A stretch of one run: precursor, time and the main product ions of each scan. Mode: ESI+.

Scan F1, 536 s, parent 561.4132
  561.4131 -- 100
  559.3915 -- 9
  558.4160 -- 5
  559.4695 -- 3
  282.2769 -- 1
  301.1800 -- 1
  277.1386 -- 1
  275.1610 -- 1
  559.3267 -- 1
  466.5690 -- 1

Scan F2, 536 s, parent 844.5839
  844.5844 -- 100
  842.6129 -- 6
  841.6242 -- 4
  842.1071 -- 4
  841.5827 -- 4
  531.3632 -- 2
  81.0308 -- 1
  842.2403 -- 1
  841.2357 -- 1
  842.5359 -- 1

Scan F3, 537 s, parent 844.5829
  844.5824 -- 100
  842.5940 -- 6
  842.1083 -- 6
  841.5784 -- 4
  841.6284 -- 3
  841.9044 -- 3
  679.4551 -- 2
  117.0903 -- 1
  842.2616 -- 1
  563.3781 -- 1

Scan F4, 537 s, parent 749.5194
  749.5201 -- 100
  345.1682 -- 41
  747.5234 -- 28
  746.5245 -- 14
  347.1854 -- 13
  745.5287 -- 12
  346.1735 -- 6
  561.4122 -- 6
  182.0561 -- 5
  266.1453 -- 5

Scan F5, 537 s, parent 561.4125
  561.4130 -- 100
  559.3932 -- 9
  275.1259 -- 5
  101.0707 -- 3
  282.2825 -- 3
  310.3084 -- 2
  277.1421 -- 2
  559.5225 -- 2
  558.4169 -- 1
  558.3876 -- 1

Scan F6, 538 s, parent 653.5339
  653.5335 -- 100
  651.5172 -- 39
  650.4761 -- 10
  401.2325 -- 10
  337.1033 -- 9
  402.2357 -- 4
  233.0813 -- 2
  338.1053 -- 2
  651.3887 -- 2
  651.3477 -- 1

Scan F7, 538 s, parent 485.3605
  485.3598 -- 100
  201.0879 -- 14
  483.3912 -- 3
  202.0889 -- 2
  483.4217 -- 2
  438.3701 -- 2
  482.3729 -- 2
  219.1013 -- 1
  100.1126 -- 1
  462.7737 -- 1

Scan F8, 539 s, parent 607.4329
  607.4365 -- 100
  605.4381 -- 83
  604.4454 -- 20
  324.2066 -- 10
  267.1323 -- 5
  101.0697 -- 4
  325.2014 -- 3
  137.0992 -- 3
  603.4659 -- 3
  151.0717 -- 3

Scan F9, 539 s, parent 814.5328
  814.5357 -- 100
  812.5542 -- 19
  811.5990 -- 16
  791.5250 -- 13
  812.6245 -- 11
  812.0632 -- 10
  792.0286 -- 7
  365.1308 -- 5
  652.5900 -- 4
  87.0428 -- 4

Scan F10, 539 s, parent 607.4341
  605.4401 -- 100
  607.4412 -- 81
  604.4335 -- 41
  604.4943 -- 15
  324.2063 -- 8
  101.0700 -- 8
  479.3613 -- 6
  605.3143 -- 5
  325.2062 -- 5
  321.1579 -- 4

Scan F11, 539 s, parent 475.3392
  475.3359 -- 100
  473.3513 -- 23
  473.3150 -- 12
  473.3947 -- 8
  473.4172 -- 7
  219.1340 -- 5
  135.0035 -- 5
  472.3297 -- 5
  337.1181 -- 4
  473.2671 -- 4

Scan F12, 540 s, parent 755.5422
  347.1820 -- 100
  266.1478 -- 72
  182.0542 -- 56
  418.2687 -- 42
  755.5444 -- 42
  195.0630 -- 31
  753.5807 -- 24
  348.1847 -- 22
  419.2744 -- 14
  349.1972 -- 13

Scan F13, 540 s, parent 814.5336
  814.5329 -- 100
  811.6241 -- 14
  791.5278 -- 9
  812.6166 -- 8
  812.5550 -- 8
  792.0324 -- 7
  812.0627 -- 5
  87.0449 -- 4
  792.5382 -- 3
  531.3309 -- 2

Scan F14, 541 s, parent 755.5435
  347.1823 -- 100
  266.1489 -- 53
  182.0554 -- 34
  418.2686 -- 34
  755.5430 -- 26
  348.1868 -- 23
  195.0627 -- 20
  419.2721 -- 12
  753.5735 -- 11
  267.1508 -- 9

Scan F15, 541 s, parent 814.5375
  814.5363 -- 100
  812.5627 -- 17
  811.6247 -- 13
  791.5344 -- 10
  812.6316 -- 10
  812.0640 -- 7
  87.0432 -- 4
  792.0391 -- 3
  792.5319 -- 3
  810.5660 -- 2

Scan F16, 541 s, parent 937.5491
  937.5463 -- 100
  935.5363 -- 66
  751.3550 -- 6
  807.4162 -- 6
  881.4908 -- 5
  808.4185 -- 5
  934.6420 -- 5
  765.5679 -- 4
  935.6650 -- 4
  933.6602 -- 4

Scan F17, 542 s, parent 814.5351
  814.5354 -- 100
  811.6237 -- 15
  812.6266 -- 9
  812.5670 -- 9
  812.0634 -- 8
  792.0352 -- 8
  791.5309 -- 6
  811.5431 -- 4
  87.0440 -- 4
  762.5251 -- 3

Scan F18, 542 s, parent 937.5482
  937.5508 -- 100
  935.5334 -- 47
  807.4109 -- 5
  881.4913 -- 5
  933.6634 -- 4
  933.6192 -- 4
  251.1245 -- 4
  779.4045 -- 4
  751.3447 -- 4
  934.6251 -- 3

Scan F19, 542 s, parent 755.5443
  347.1828 -- 100
  345.1656 -- 71
  753.5816 -- 43
  266.1492 -- 36
  182.0546 -- 35
  753.5347 -- 31
  195.0618 -- 22
  418.2685 -- 20
  264.1318 -- 18
  348.1874 -- 16

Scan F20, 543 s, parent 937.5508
  937.5498 -- 100
  935.5354 -- 33
  807.4105 -- 6
  751.3625 -- 5
  881.4830 -- 4
  933.6889 -- 4
  935.6677 -- 3
  933.6234 -- 3
  779.4141 -- 3
  695.2863 -- 2

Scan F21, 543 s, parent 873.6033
  873.6050 -- 100
  871.6335 -- 21
  869.6116 -- 9
  870.6222 -- 6
  870.5889 -- 6
  561.4053 -- 5
  871.1300 -- 5
  853.6052 -- 3
  587.3606 -- 2
  117.0918 -- 2

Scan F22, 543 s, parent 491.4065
  491.4060 -- 100
  489.3883 -- 80
  191.1037 -- 21
  489.3309 -- 17
  207.1385 -- 12
  488.3589 -- 10
  185.1549 -- 9
  205.1722 -- 7
  95.0873 -- 6
  139.9305 -- 5

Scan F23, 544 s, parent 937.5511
  937.5499 -- 100
  935.5331 -- 33
  807.4160 -- 5
  881.4891 -- 4
  751.3497 -- 4
  933.6556 -- 4
  935.6478 -- 3
  677.2773 -- 3
  934.6737 -- 3
  808.4156 -- 3

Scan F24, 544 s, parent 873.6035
  873.6040 -- 100
  871.6307 -- 11
  869.6167 -- 7
  870.6134 -- 6
  871.1221 -- 6
  227.1996 -- 2
  365.1391 -- 2
  561.4130 -- 2
  661.4502 -- 2
  531.3981 -- 2

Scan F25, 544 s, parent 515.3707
  515.3708 -- 100
  249.1080 -- 11
  513.3936 -- 9
  443.3510 -- 5
  142.9380 -- 4
  144.9330 -- 2
  231.0948 -- 2
  469.3191 -- 2
  124.0808 -- 2
  81.0711 -- 2

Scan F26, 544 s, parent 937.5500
  937.5526 -- 100
  935.5332 -- 16
  807.4172 -- 8
  751.3522 -- 6
  933.6751 -- 5
  881.4891 -- 4
  935.6774 -- 4
  934.6909 -- 3
  808.4230 -- 3
  882.4999 -- 3

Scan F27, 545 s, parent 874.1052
  874.1051 -- 100
  871.6259 -- 13
  872.5928 -- 11
  872.1288 -- 5
  871.1284 -- 4
  870.6127 -- 4
  587.3519 -- 2
  869.6167 -- 2
  487.3234 -- 1
  365.1341 -- 1

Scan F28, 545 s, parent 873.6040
  873.6042 -- 100
  871.6291 -- 10
  871.1245 -- 4
  870.6461 -- 3
  869.6342 -- 2
  869.5668 -- 2
  870.1278 -- 1
  777.5413 -- 1
  679.4583 -- 1
  389.2509 -- 1

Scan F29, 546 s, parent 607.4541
  607.4554 -- 100
  605.4423 -- 48
  604.4180 -- 10
  604.4803 -- 6
  319.1767 -- 6
  605.3797 -- 5
  320.1891 -- 4
  517.3934 -- 4
  181.0835 -- 3
  233.1183 -- 3

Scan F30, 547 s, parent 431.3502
  431.3493 -- 100
  429.3723 -- 29
  429.2805 -- 21
  429.3430 -- 18
  205.1233 -- 8
  149.0948 -- 8
  165.0889 -- 8
  301.8951 -- 8
  147.0762 -- 7
  191.1063 -- 6

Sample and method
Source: Homo sapiens
Acquired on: maXis
Material: feces
Project: Danone fermentation study
Keywords: fecal, fermentation, fermented foods
